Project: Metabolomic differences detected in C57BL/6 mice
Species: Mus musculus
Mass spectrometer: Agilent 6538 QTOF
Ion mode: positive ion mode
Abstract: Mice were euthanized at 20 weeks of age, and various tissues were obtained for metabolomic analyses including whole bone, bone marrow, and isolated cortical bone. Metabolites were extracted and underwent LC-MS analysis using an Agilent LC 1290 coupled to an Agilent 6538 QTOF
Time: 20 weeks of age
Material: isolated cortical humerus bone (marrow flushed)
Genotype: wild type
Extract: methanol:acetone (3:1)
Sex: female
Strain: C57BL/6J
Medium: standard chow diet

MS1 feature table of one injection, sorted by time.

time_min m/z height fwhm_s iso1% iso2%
2.16 887.587 1.5e3 25 - -
2.16 898.782 1.4e3 10 - -
2.16 280.253 1.3e3 8 - -
2.19 420.875 6.6e3 18 - -
2.19 270.975 6.3e3 40 - -
2.19 949.537 6.0e3 23 63 -
2.19 760.812 5.6e3 16 - -
2.19 523.262 4.4e3 18 - -
2.19 828.802 4.0e3 19 - -
2.19 903.553 3.4e3 20 64 -
2.19 242.922 2.4e3 34 - -
2.19 446.276 2.3e3 15 - -
2.19 1178.759 2.1e3 16 - -
2.19 771.836 1.7e3 19 - -
2.19 938.776 1.7e3 14 - -
2.19 746.881 1.7e3 14 - -
2.19 485.781 1.6e3 15 - -
2.19 335.159 1.5e3 14 - -
2.19 854.817 1.4e3 18 - -
2.19 818.770 1.3e3 12 - -
2.19 907.816 1.2e3 10 - -
2.19 399.305 1.2e3 18 - -
2.21 957.525 5.6e3 15 49 20
2.21 336.925 4.0e3 20 - -
2.21 974.800 3.8e3 16 - -
2.21 744.839 3.0e3 8 - -
2.21 1110.774 2.8e3 18 - -
2.21 1032.758 2.6e3 12 - -
2.21 376.937 2.4e3 11 - -
2.21 1100.749 2.1e3 16 - -
2.21 626.838 2.1e3 16 - -
2.21 467.799 2.1e3 23 - -
2.21 268.958 2.0e3 44 - -
2.21 353.119 2.0e3 18 - -
2.21 220.183 1.6e3 12 - -
2.21 1084.775 1.5e3 11 - -
2.21 950.846 1.4e3 15 - -
2.21 718.835 1.2e3 10 - -
2.21 922.804 1.1e3 11 - -
2.23 321.123 6.4e3 15 19 -
2.23 608.866 6.3e3 20 - -
2.23 624.837 5.5e3 22 - -
2.23 488.867 5.4e3 22 - -
2.23 896.786 3.8e3 18 - -
2.23 116.988 3.7e3 22 - -
2.23 676.854 3.6e3 20 - -
2.23 464.248 3.3e3 14 - -
2.23 964.769 3.1e3 15 - -
2.23 300.205 2.6e3 16 - -
2.23 422.875 2.3e3 11 - -
2.23 264.205 2.3e3 16 - -
2.23 270.311 2.0e3 44 - -
2.23 296.181 1.9e3 57 - -
2.23 126.973 1.8e3 18 - -
2.23 598.842 1.7e3 14 - -
2.23 690.047 1.5e3 31 - -
2.23 1246.747 1.4e3 14 - -
2.23 786.826 1.4e3 14 - -
2.23 614.810 1.3e3 14 - -
2.23 1236.723 1.1e3 12 - -
2.23 1034.757 1.1e3 11 - -
2.25 692.827 5.8e3 20 - -
2.25 906.814 5.2e3 19 - -
2.25 540.878 5.0e3 16 - -
2.25 151.121 4.5e3 40 - -
2.25 256.957 4.1e3 34 - -
2.25 315.156 3.4e3 48 - -
2.25 548.826 2.3e3 19 - -
2.25 232.249 2.2e3 22 - -
2.25 694.824 2.1e3 15 - -
2.25 1168.734 2.0e3 10 - -
2.25 526.817 1.9e3 8 - -
2.25 247.108 1.9e3 7 - -
2.25 880.814 1.9e3 19 - -
2.25 256.261 1.7e3 33 - -
2.25 951.542 1.5e3 18 - -
2.25 1314.736 1.5e3 10 - -
2.25 185.958 1.4e3 7 - -
2.25 512.908 1.4e3 11 - -
2.25 966.830 1.3e3 8 - -
2.25 868.835 1.3e3 16 - -
2.25 666.831 1.3e3 8 - -
2.25 1056.802 1.2e3 12 - -
2.28 336.918 5.6e3 12 - -
2.28 529.790 3.7e3 20 45 -
2.28 285.183 2.9e3 40 - -
2.28 812.830 2.4e3 15 - -
2.28 453.164 2.2e3 20 - -
2.28 803.487 2.0e3 11 - -
2.28 802.797 1.9e3 12 - -
2.28 948.803 1.9e3 20 - -
2.28 444.925 1.9e3 11 - -
2.28 284.907 1.8e3 19 - -
2.28 393.164 1.7e3 10 - -
2.28 1035.595 1.7e3 11 - -
2.28 421.232 1.6e3 18 - -
2.28 830.856 1.5e3 8 - -
2.28 320.949 1.5e3 12 - -
2.28 836.585 1.4e3 23 - -
2.28 897.801 1.3e3 14 - -
2.28 530.855 1.3e3 7 - -
2.28 111.088 1.2e3 12 - -
2.28 814.874 1.2e3 10 - -
2.30 472.898 4.6e3 23 - -
2.30 240.963 4.0e3 19 - -
2.30 219.173 2.8e3 38 - -
2.30 468.295 2.2e3 19 - -
2.30 1016.787 1.3e3 20 - -
2.32 200.231 4.6e3 38 - -
2.32 404.912 3.7e3 19 - -
2.32 252.959 2.6e3 10 - -
2.32 510.839 2.4e3 10 - -
2.32 379.188 2.1e3 16 - -
2.32 337.116 2.0e3 8 - -
2.32 1059.777 1.9e3 12 - -
2.32 118.968 1.8e3 23 - -
2.32 981.761 1.7e3 11 - -
2.32 1195.752 1.5e3 10 - -
2.35 475.298 2.3e3 20 - -
2.37 719.843 6.2e3 14 - -
2.37 641.323 5.9e3 11 52 -
2.37 518.334 3.7e3 11 - -
2.37 567.294 3.2e3 16 - -
2.37 709.819 3.2e3 27 - -
2.37 532.347 2.7e3 12 - -
2.37 110.093 2.6e3 30 - -
2.37 208.147 2.5e3 8 - -
2.37 333.144 2.2e3 19 - -
2.37 165.135 2.1e3 80 - -
2.37 761.829 2.1e3 11 - -
2.37 947.576 2.0e3 23 56 -
2.37 414.237 1.8e3 27 - -
2.37 1049.749 1.2e3 12 - -
2.39 485.282 4.8e3 23 64 -
2.39 855.818 4.0e3 12 - -
2.39 202.175 3.3e3 45 - -
2.39 693.843 2.8e3 14 - -
2.39 196.128 2.5e3 35 - -
2.39 845.790 2.5e3 11 - -
2.39 509.276 1.5e3 12 - -
2.39 643.826 1.3e3 7 - -
2.39 1117.735 1.3e3 11 - -
2.39 562.244 1.2e3 8 - -
2.41 486.264 5.9e3 22 50 -
2.41 198.125 5.0e3 113 - -
2.41 489.813 4.6e3 23 79 -
2.41 467.287 4.5e3 20 42 -
2.41 1001.551 3.5e3 19 43 -
2.41 505.860 2.6e3 11 - -
2.41 507.794 2.5e3 14 - -
2.41 993.561 2.4e3 8 - -
2.41 162.996 1.7e3 12 - -
2.41 210.144 1.5e3 16 - -
2.41 496.827 1.5e3 12 - -
2.44 106.112 6.3e3 22 - -
2.44 787.831 4.6e3 14 - -
2.44 282.277 2.7e3 40 - -
2.44 913.777 2.1e3 18 - -
2.44 1144.759 1.9e3 16 - -
2.44 518.833 1.8e3 15 - -
2.44 425.124 1.6e3 11 - -
2.44 1229.735 1.4e3 5 - -
2.44 846.808 1.3e3 5 - -
2.44 465.260 1.2e3 10 - -
2.46 885.567 5.6e3 12 - -
2.46 327.065 5.5e3 16 - -
2.46 371.159 4.3e3 14 - -
2.46 561.239 4.2e3 12 - -
2.46 437.867 4.0e3 26 - -
2.46 154.082 4.0e3 12 - -
2.46 373.259 3.7e3 12 - -
2.46 777.799 3.1e3 15 - -
2.46 127.118 2.7e3 11 - -
2.46 296.289 2.3e3 82 - -
2.46 199.125 1.7e3 26 - -
2.46 439.863 1.7e3 25 - -
2.46 340.278 1.5e3 16 - -
2.46 275.107 1.2e3 14 - -
2.48 190.140 3.6e3 22 - -
2.48 310.303 2.3e3 42 - -
2.48 274.271 2.3e3 27 - -
2.48 123.939 1.3e3 10 - -
2.48 775.018 1.2e3 11 - -
2.48 859.996 1.2e3 16 - -
2.50 753.826 5.3e3 16 - -
2.50 311.923 4.7e3 25 - -
2.50 112.109 4.2e3 33 - -
2.50 497.315 2.7e3 12 - -
2.50 233.906 2.5e3 20 - -
2.50 300.211 2.4e3 37 - -
2.50 1059.752 2.3e3 7 - -
2.50 879.770 2.3e3 19 - -
2.50 743.795 2.2e3 18 - -
2.50 240.171 2.1e3 11 - -
2.50 195.165 2.0e3 31 - -
2.50 1144.736 1.8e3 10 - -
2.50 1246.723 1.7e3 15 - -
2.50 162.992 1.5e3 11 - -
2.50 724.029 1.4e3 16 - -
2.53 328.910 5.8e3 14 - -
